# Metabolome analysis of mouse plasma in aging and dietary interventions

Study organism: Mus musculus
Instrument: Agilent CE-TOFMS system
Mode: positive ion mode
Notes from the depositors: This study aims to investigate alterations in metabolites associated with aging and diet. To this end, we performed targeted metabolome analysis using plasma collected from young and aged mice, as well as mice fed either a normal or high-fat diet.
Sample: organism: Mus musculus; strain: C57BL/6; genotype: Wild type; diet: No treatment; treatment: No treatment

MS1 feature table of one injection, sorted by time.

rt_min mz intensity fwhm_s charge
12.02 64.975 2.7e3 8 -
12.02 67.361 2.3e3 5 -
12.03 355.287 5.2e3 6 -
12.04 68.017 3.8e3 7 -
12.07 116.996 5.0e3 5 -
12.08 67.446 2.4e3 6 -
12.09 66.189 1.3e4 5 -
12.09 65.986 8.9e3 7 -
12.09 83.149 2.6e3 5 -
12.09 201.112 2.3e3 9 -
12.10 66.253 7.6e3 7 -
12.13 93.050 4.2e3 17 -
12.14 69.000 5.0e3 4 -
12.14 165.008 2.4e3 6 -
12.16 65.944 9.5e3 6 -
12.16 66.028 8.5e3 10 -
12.17 101.012 2.5e3 7 -
12.17 51.106 2.4e3 52 -
12.18 83.149 2.5e3 4 -
12.19 66.770 3.9e3 7 -
12.19 64.858 2.3e3 7 -
12.20 65.920 9.8e3 3 -
12.20 68.996 5.5e3 4 -
12.20 385.290 2.7e3 27 -
12.20 67.351 2.4e3 3 -
12.22 107.072 3.5e3 17 -
12.23 66.361 6.3e3 5 -
12.23 66.851 3.7e3 4 -
12.24 67.550 2.3e3 5 -
12.25 116.986 4.4e3 11 -
12.25 117.010 2.5e3 6 -
12.25 67.399 2.4e3 4 -
12.25 101.009 2.3e3 7 -
12.28 125.043 2.3e3 8 -
12.29 129.033 9.9e3 16 -
12.29 116.108 6.0e3 5 -
12.29 162.995 3.6e3 43 -
12.29 118.119 3.0e3 4 -
12.30 68.072 2.6e3 7 -
12.33 65.836 1.2e4 6 -
